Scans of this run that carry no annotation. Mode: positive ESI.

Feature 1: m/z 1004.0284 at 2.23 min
strong (>30%): 84.081 943.995
medium (5-30%): 688.880 728.979 789.944 826.145 862.073 867.404 869.648 898.713 922.010 924.813 944.983 945.041 946.004 955.034
weak (<5%): 728.816

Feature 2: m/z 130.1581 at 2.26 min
strong (>30%): 130.158
medium (5-30%): 129.052 130.059 130.090 130.109

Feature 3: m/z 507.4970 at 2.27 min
strong (>30%): 252.063 342.923 382.851 395.476 432.517 433.944 442.494 480.489 498.495 505.215 507.495
medium (5-30%): 224.098 282.877 321.929 329.978 410.877 434.946 436.794 443.914 491.108 498.581 498.989

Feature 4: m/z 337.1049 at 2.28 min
strong (>30%): 337.107
medium (5-30%): 159.100 165.094 170.186 243.180 296.918 300.147 310.935 318.279 318.929 335.126 335.219 335.375
weak (<5%): 309.039

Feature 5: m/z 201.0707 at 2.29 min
strong (>30%): 134.058 159.972 184.972 201.073
medium (5-30%): 141.017 182.976 183.102 195.017

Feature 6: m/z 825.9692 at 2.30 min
strong (>30%): 825.967
medium (5-30%): 135.056 169.958 229.919 254.922 263.905 268.875 358.891 435.944 518.984 561.926 603.015 628.743 631.480 693.952 711.965 714.654 719.712
weak (<5%): 212.941 245.942 339.897 360.882 451.944 462.710 469.915 578.970 581.915 581.940 586.981 589.590 603.911 654.872 677.976 695.945 715.299 783.879

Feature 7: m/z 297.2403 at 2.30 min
strong (>30%): 145.117 187.110 256.951 260.920 270.923 273.138 279.192 295.271
medium (5-30%): 236.173

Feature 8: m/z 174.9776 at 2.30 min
strong (>30%): 109.093 138.959 163.959

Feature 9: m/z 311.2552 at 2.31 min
strong (>30%): 311.257
medium (5-30%): 85.103 127.151 131.073 155.179 160.112 246.901 258.903 300.931 309.144
weak (<5%): 153.066 169.192

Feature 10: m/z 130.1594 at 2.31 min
strong (>30%): 130.161
medium (5-30%): 87.044

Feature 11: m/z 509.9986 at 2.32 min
strong (>30%): 317.944 356.224 451.507 498.496 507.495
medium (5-30%): 129.056 244.923 250.916 281.930 342.925 359.247 373.244 398.863 413.926 431.987 438.852 448.876 458.823 464.032 465.869 473.114 490.109 498.553 499.000 506.823 508.217 508.487
weak (<5%): 466.867

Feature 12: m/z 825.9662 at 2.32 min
strong (>30%): 825.973
medium (5-30%): 245.896 245.947 248.894 254.931 263.894 266.884 299.938 336.875 346.941 353.914 358.895 451.924 460.977 465.973 534.928 546.888 561.975 564.778 581.938 582.928 626.167 642.387 690.851 693.946 713.922
weak (<5%): 364.161 432.940 469.921 561.920 583.929 636.735 664.990 696.802 719.731 769.481

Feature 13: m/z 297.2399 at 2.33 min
strong (>30%): 297.240
medium (5-30%): 95.085 133.086 190.907 213.929 270.929 273.126 279.232 295.060

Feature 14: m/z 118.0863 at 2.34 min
strong (>30%): 118.087
medium (5-30%): 76.072

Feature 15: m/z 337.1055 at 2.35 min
strong (>30%): 337.106
medium (5-30%): 99.986 129.051 133.018 151.094 281.133 288.873 290.894 307.141 308.904 313.060

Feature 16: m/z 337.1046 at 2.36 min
strong (>30%): 188.926 202.111 337.102
medium (5-30%): 115.110 135.115 179.180 224.903 282.880 294.100 309.005 313.024 316.864 317.922 320.252 332.859
weak (<5%): 241.104 326.723

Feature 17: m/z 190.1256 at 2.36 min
strong (>30%): 190.128
medium (5-30%): 125.984 131.927 152.951 172.946 173.118

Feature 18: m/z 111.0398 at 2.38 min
strong (>30%): 75.015 88.023 91.027 96.007 99.013 100.034 109.040
medium (5-30%): 109.096

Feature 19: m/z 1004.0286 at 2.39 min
strong (>30%): 943.997
medium (5-30%): 646.717 722.740 765.679 775.975 782.804 827.249 851.610 913.623 922.011 943.464 944.225 944.858 944.981 946.002
weak (<5%): 443.085 509.893 826.685 946.536

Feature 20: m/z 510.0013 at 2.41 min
strong (>30%): 498.499 507.497
medium (5-30%): 247.952 261.109 300.887 340.895 351.181 353.980 357.912 395.480 396.825 433.927 442.847 451.962 453.947 461.047 468.835 472.353 498.981 502.303 507.608 508.002
weak (<5%): 247.885

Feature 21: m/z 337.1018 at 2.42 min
strong (>30%): 185.021 198.138 213.165 320.902 337.107
medium (5-30%): 121.105 157.079 196.978 251.093 292.894 296.916 303.222 308.145 318.925 319.199 320.178 326.912 331.217 335.214

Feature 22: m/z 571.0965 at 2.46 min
strong (>30%): 301.073
medium (5-30%): 293.013 302.078 303.072
weak (<5%): 294.018

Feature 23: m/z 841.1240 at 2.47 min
strong (>30%): 293.014 301.073
medium (5-30%): 294.013 302.076 571.097
weak (<5%): 303.068 311.024 573.096

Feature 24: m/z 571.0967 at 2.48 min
strong (>30%): 301.074
medium (5-30%): 184.111 253.996 271.028 276.035 293.013 302.071 302.139 303.068 314.989 347.298 395.476 429.840 447.408 466.873 479.754 498.766 502.906 504.038 547.536
weak (<5%): 294.013 301.754

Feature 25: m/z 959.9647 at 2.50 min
strong (>30%): 959.958
medium (5-30%): 270.943 303.242 471.721 491.862 634.884 637.706 640.782 657.968 677.979 678.927 682.153 729.345 734.710 761.693 789.022 801.690 804.645 828.697 831.057 844.675 893.748 902.812 912.328 922.017 957.888 957.992
weak (<5%): 681.971 825.969

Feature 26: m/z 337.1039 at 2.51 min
strong (>30%): 337.108
medium (5-30%): 95.083 137.129 140.977 149.022 196.922 201.158 219.100 244.104 254.873 270.985 292.904 301.297 314.149 318.891 328.170 335.232 335.248
weak (<5%): 239.228 278.221

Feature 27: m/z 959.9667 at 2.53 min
strong (>30%): 959.966
medium (5-30%): 189.948 714.702 761.970 762.704 797.096 940.964 958.002
weak (<5%): 421.449 544.875 581.944 582.083 601.944 693.953 714.965 770.894 825.982 898.597 901.990 919.038 928.912 949.127 958.074

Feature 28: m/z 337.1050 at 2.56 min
strong (>30%): 337.108
medium (5-30%): 115.112 159.010 171.116 225.158 241.122 277.102 306.897 320.894 322.862 335.203 335.275

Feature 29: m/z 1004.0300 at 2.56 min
strong (>30%): 943.989
medium (5-30%): 84.084 86.916 173.038 376.845 657.966 666.970 717.334 733.779 761.030 761.191 763.668 842.971 852.747 890.676 911.611 922.023 945.029
weak (<5%): 852.111 925.044 944.985

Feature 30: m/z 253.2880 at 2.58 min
strong (>30%): 234.953
medium (5-30%): 156.187 198.928 198.953 205.115 209.135 216.941 221.917 229.940
weak (<5%): 224.176

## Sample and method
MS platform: maXis
Sample: run type: pooled QC; method: C18 reverse phase, ESI positive, maXis
Data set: Shiseido skin samples
